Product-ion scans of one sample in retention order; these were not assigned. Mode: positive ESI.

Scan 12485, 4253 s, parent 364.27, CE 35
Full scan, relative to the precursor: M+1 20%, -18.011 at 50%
123.148;0.122
139.056;0.102
151.016;0.198
176.894;0.102
203.206;0.081
214.096;0.118
305.230;0.894
346.129;0.876
347.273;1.000
355.032;0.203

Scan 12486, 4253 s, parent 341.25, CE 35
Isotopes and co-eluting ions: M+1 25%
135.034;0.024
211.166;0.022
217.121;0.021
247.251;0.035
283.150;0.023
295.143;0.023
297.241;0.021
323.241;1.000

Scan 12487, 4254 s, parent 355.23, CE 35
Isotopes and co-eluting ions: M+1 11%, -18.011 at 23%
162.927;0.032
243.284;0.051
274.126;0.022
281.152;0.022
295.324;0.024
313.841;0.243
319.284;0.060
332.154;0.043
337.209;1.000
338.131;0.055

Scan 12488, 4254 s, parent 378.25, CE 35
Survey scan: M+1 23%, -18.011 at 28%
152.957;0.170
211.252;0.109
223.074;0.127
225.156;0.254
288.826;0.212
342.377;0.410
343.118;0.311
355.170;0.187
359.726;0.523
360.676;1.000

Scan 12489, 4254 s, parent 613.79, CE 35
469.324;0.309
530.741;0.774
555.758;0.742
556.547;0.275
559.236;0.275
559.934;0.282
568.869;0.349
583.940;0.653
595.355;0.675
596.265;1.000

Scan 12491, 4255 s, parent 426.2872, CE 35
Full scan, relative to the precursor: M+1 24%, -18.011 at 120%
272.003;0.150
290.114;0.221
309.168;0.170
338.683;0.224
357.251;0.153
370.736;0.159
391.137;0.353
403.335;0.147
408.197;1.000
409.208;0.424

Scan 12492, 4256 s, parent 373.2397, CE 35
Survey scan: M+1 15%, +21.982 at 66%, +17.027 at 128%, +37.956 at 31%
152.956;0.060
229.104;0.042
257.885;0.035
259.135;0.066
279.335;0.166
281.251;0.202
327.146;0.113
342.315;0.073
355.289;1.000
356.327;0.057

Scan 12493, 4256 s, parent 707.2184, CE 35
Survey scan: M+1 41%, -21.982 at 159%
317.395;0.050
365.148;1.000
413.344;0.045
499.182;0.133
536.313;0.147
648.511;0.050
663.350;0.068
672.829;0.043
678.577;0.072
689.344;0.040

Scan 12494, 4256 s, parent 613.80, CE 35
393.400;0.433
421.121;0.273
511.321;0.267
530.999;1.000
541.718;0.573
561.227;0.279
567.564;0.279
568.805;0.308
576.106;0.289
595.694;0.598

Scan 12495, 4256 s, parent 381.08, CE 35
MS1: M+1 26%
195.177;0.031
241.088;0.031
253.165;0.039
256.253;0.035
321.390;0.086
335.229;0.078
339.260;0.035
345.406;0.047
362.348;0.165
363.236;1.000

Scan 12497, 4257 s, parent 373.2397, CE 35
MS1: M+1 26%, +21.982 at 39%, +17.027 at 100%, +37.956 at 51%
201.060;0.091
279.322;0.131
281.264;0.237
312.958;0.115
327.212;0.129
337.165;0.174
339.174;0.065
355.132;1.000
356.206;0.187
363.763;0.103

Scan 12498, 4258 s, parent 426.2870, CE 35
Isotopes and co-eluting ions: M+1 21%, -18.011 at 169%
158.936;0.234
187.096;0.258
213.214;0.129
310.081;0.256
377.136;0.137
390.862;0.279
398.366;0.147
405.837;0.218
406.953;0.115
408.026;1.000

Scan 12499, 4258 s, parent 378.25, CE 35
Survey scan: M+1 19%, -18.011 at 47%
144.985;0.219
169.019;0.190
209.115;0.112
272.883;0.160
311.366;0.143
341.997;0.144
342.850;0.477
347.009;0.136
359.789;0.441
360.770;1.000

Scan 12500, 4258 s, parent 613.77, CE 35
425.404;0.643
485.515;1.000
509.362;0.301
531.070;0.428
535.350;0.750
567.258;0.275
572.812;0.523
576.125;0.234
595.123;0.245
596.375;0.226

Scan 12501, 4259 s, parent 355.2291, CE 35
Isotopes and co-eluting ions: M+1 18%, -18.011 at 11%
155.008;0.031
193.157;0.026
224.984;0.030
256.156;0.024
281.067;0.023
311.948;0.048
313.117;0.032
315.714;0.107
339.183;1.000
340.370;0.026

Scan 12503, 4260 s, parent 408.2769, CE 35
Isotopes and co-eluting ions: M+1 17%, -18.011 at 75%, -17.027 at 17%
169.166;0.156
301.131;0.125
310.999;0.151
339.054;0.128
344.119;0.108
373.398;0.195
380.332;0.236
390.371;1.000
391.200;0.247
399.398;0.229

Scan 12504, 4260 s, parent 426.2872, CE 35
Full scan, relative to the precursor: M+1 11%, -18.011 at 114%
263.721;0.149
266.007;0.211
283.207;0.231
325.278;0.135
341.374;0.170
364.003;0.111
379.724;0.330
385.154;0.259
408.089;1.000
408.732;0.384

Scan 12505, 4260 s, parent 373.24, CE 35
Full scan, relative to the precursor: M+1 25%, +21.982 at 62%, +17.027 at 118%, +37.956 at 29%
158.973;0.070
184.990;0.043
209.201;0.042
281.210;0.258
282.328;0.050
302.953;0.043
311.269;0.056
315.278;0.114
354.717;0.101
355.332;1.000

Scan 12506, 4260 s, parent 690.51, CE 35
265.322;1.000
355.194;0.466
374.008;0.207
408.454;0.389
475.845;0.131
578.099;0.705
672.648;0.925

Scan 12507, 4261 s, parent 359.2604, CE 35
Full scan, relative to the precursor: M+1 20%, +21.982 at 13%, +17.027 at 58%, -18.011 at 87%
247.279;0.039
251.268;0.050
255.309;0.029
265.262;0.032
296.323;0.038
310.088;0.045
313.232;0.041
323.137;0.107
341.266;1.000
342.136;0.035

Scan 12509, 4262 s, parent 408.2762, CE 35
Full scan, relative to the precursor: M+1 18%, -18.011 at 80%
315.232;0.143
323.364;0.114
325.368;0.098
339.357;0.106
341.241;0.192
343.066;0.154
344.987;0.093
361.967;0.093
390.365;1.000
391.256;0.317

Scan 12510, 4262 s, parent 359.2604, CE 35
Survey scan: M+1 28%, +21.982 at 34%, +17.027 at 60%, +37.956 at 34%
122.984;0.037
213.156;0.025
231.198;0.021
245.136;0.032
275.801;0.034
314.948;0.049
323.085;0.032
324.157;0.052
341.250;1.000
342.194;0.113

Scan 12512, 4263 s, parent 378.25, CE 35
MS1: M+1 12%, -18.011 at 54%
115.042;0.219
194.970;0.217
221.173;0.232
265.197;0.478
329.162;0.328
337.211;0.222
343.397;1.000
360.398;0.948
361.216;0.554
369.395;0.248

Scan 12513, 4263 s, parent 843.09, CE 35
537.601;0.333
585.215;0.881
691.472;0.258
770.221;1.000
789.769;0.335
804.412;0.295
815.781;0.530
825.521;0.469
828.206;0.305
829.547;0.535

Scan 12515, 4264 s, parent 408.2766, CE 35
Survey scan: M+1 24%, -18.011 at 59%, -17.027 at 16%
248.857;0.589
255.266;0.227
281.090;0.375
359.135;0.317
362.367;0.273
365.392;0.544
373.169;0.455
377.160;0.286
390.323;1.000
391.308;0.631

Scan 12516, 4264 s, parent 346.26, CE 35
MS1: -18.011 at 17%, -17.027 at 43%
159.157;0.681
188.986;0.915
235.091;0.686
243.146;0.663
275.184;0.920
293.265;0.946
297.062;0.540
310.236;1.000
328.033;0.844
328.942;0.638

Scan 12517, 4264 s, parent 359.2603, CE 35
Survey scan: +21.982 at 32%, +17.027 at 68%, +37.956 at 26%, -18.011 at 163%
247.242;0.037
251.295;0.143
265.318;0.099
273.115;0.032
310.152;0.038
313.102;0.042
315.218;0.033
323.281;0.130
341.335;1.000
342.182;0.029

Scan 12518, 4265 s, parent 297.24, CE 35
196.001;0.030
197.115;0.052
225.078;0.029
237.204;0.037
239.166;0.089
251.073;0.046
261.234;0.053
279.234;1.000

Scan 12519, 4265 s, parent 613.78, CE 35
252.899;0.417
298.354;0.445
432.868;1.000
455.288;0.693
535.368;0.453
540.680;0.720
568.070;0.630
579.597;0.520
593.180;0.789
595.918;0.474

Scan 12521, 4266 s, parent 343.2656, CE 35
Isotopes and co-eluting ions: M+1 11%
294.229;0.021
325.243;1.000
326.246;0.024

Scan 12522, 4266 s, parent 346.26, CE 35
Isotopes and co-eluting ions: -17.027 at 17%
223.184;0.271
240.909;0.231
275.086;1.000
279.186;0.203
293.185;0.304
297.263;0.232
315.143;0.354
318.970;0.249
328.259;0.358
329.104;0.486

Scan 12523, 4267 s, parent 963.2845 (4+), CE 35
900.092;0.147
934.084;0.185
1207.391;0.296
1926.812;0.125
1943.969;1.000
1972.443;0.651
1984.234;0.144
1986.056;0.667
1987.679;0.204
1999.467;0.506

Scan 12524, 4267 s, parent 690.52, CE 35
338.229;0.392
473.797;0.379
482.325;0.685
505.561;0.365
538.437;0.262
568.207;0.646
570.207;1.000
653.932;0.694
654.623;0.214
685.004;0.170

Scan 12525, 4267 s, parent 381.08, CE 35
203.061;0.065
238.016;0.055
266.945;0.049
279.050;0.063
321.161;0.053
322.974;0.092
325.712;0.081
362.196;0.225
363.327;1.000
372.185;0.168

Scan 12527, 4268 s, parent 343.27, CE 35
307.371;0.041
325.277;1.000

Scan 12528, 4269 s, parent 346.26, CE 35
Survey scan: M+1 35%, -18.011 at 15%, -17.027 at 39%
122.932;0.161
183.064;0.182
235.121;0.163
241.124;0.179
256.793;0.169
275.216;1.000
293.136;0.240
310.141;0.327
327.932;0.710
329.088;0.484

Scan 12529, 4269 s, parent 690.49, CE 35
294.871;0.277
347.999;0.331
393.175;0.260
479.410;0.358
586.690;0.284
596.848;0.296
642.331;0.860
662.160;0.727
672.420;0.749
680.749;1.000

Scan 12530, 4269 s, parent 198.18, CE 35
68.951;0.307
80.946;0.445
92.885;0.368
96.910;1.000
106.966;0.816
110.871;0.377
113.957;0.469
121.075;0.853
135.135;0.649
180.118;0.858

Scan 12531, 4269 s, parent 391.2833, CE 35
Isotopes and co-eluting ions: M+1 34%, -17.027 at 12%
148.931;0.916
149.946;0.840
166.835;0.294
261.189;0.613
269.020;0.226
279.942;0.879
330.332;0.149
343.169;0.211
374.260;1.000
375.176;0.332

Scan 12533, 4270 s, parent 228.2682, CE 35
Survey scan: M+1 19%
70.962;0.128
84.982;0.363
148.947;0.055
150.910;0.096
175.089;0.472
186.987;0.125
188.112;0.090
193.149;1.000
210.087;0.496
211.055;0.301

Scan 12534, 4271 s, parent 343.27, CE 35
307.315;0.034
325.272;1.000

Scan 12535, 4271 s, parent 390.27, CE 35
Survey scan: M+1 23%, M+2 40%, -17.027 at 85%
287.109;0.044
327.094;0.084
341.356;1.000
354.990;0.378
355.668;0.051
358.745;0.141
359.355;0.057
370.098;0.049
371.794;0.040
373.117;0.232

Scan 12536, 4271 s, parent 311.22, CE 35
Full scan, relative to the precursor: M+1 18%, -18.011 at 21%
195.186;0.053
209.174;0.034
222.975;0.030
232.961;0.026
253.243;0.025
267.146;0.052
269.809;0.030
275.251;0.065
283.165;0.031
293.238;1.000

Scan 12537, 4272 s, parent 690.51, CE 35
354.995;0.373
362.267;0.216
409.025;0.725
498.388;1.000
599.044;0.214
624.924;0.240
627.234;0.445
633.441;0.363
643.844;0.482
672.060;0.654

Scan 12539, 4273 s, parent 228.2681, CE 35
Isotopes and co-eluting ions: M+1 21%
70.989;0.642
84.968;0.327
94.983;0.074
114.964;0.069
147.084;0.126
175.111;0.846
186.981;0.206
193.232;1.000
207.257;0.109
211.128;0.964

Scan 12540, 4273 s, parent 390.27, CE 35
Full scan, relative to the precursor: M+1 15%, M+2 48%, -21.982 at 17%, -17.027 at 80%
300.869;0.034
309.181;0.034
323.327;0.051
337.073;0.045
341.223;1.000
354.397;0.055
355.085;0.353
355.686;0.027
359.257;0.120
373.170;0.231

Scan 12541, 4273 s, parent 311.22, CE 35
177.876;0.021
191.106;0.021
195.163;0.039
211.110;0.049
225.166;0.021
252.919;0.081
267.253;0.032
275.259;0.141
293.234;1.000
302.364;0.028

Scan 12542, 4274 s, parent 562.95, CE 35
364.441;0.547
371.169;0.317
391.770;0.365
403.003;0.418
473.098;0.505
473.971;0.466
488.550;0.646
544.157;0.557
545.184;0.649
546.108;1.000

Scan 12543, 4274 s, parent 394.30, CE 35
123.119;0.095
149.985;0.080
198.928;0.085
218.977;0.130
264.128;0.101
341.302;0.201
362.857;0.076
376.146;0.134
377.419;1.000
390.951;0.068

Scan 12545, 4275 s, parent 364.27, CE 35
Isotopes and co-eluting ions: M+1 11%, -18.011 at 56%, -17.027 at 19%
133.090;0.099
203.126;0.090
240.999;0.084
275.164;0.088
277.298;0.197
305.226;0.907
328.669;0.099
346.082;0.433
347.167;1.000
355.440;0.103

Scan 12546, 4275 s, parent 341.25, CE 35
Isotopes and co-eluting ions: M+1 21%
134.907;0.024
231.128;0.025
305.124;0.030
323.268;1.000

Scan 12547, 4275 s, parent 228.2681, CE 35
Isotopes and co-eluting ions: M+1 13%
70.953;0.128
84.957;0.191
96.903;0.063
133.048;0.055
135.101;0.050
175.154;0.393
186.915;0.087
193.164;1.000
210.204;0.635
211.140;0.990

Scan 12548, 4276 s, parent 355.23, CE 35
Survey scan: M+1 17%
225.103;0.045
237.120;0.027
243.227;0.038
267.164;0.039
274.064;0.025
313.291;0.086
313.899;0.300
319.301;0.042
326.885;0.028
337.270;1.000

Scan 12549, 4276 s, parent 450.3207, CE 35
264.141;0.022
271.217;0.031
339.166;0.030
357.279;0.128
372.934;0.072
401.224;0.036
405.117;0.022
414.344;1.000
432.268;0.885
433.394;0.040

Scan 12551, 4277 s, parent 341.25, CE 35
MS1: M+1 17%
217.185;0.023
247.170;0.045
305.272;0.027
323.266;1.000

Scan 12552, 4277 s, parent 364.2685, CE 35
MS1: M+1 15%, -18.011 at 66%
118.949;0.162
129.103;0.243
151.087;0.195
153.192;0.253
277.221;0.269
305.217;1.000
323.218;0.261
328.949;0.343
346.131;0.869
347.196;0.939

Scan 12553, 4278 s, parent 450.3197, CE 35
339.402;0.034
357.360;0.051
358.682;0.021
400.804;0.032
403.917;0.021
414.358;0.672
432.235;1.000
433.225;0.025

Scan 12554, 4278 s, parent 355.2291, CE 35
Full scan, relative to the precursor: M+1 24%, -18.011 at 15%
210.921;0.020
297.250;0.053
301.260;0.021
313.946;0.293
319.197;0.035
337.291;1.000

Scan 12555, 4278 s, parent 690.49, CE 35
457.941;0.365
459.022;0.280
524.835;1.000
552.248;0.768
631.769;0.200
644.694;0.603
672.615;0.985

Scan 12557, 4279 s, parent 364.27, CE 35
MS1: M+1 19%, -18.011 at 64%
139.027;0.089
175.225;0.126
185.148;0.094
202.929;0.161
275.102;0.077
278.004;0.079
305.137;0.822
323.002;0.123
346.136;0.500
347.244;1.000

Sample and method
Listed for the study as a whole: food metagenome, blank sample
MS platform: LTQ-FT (Thermo Fisher Scientific)
Run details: food: Yogurt; organism: food metagenome
Data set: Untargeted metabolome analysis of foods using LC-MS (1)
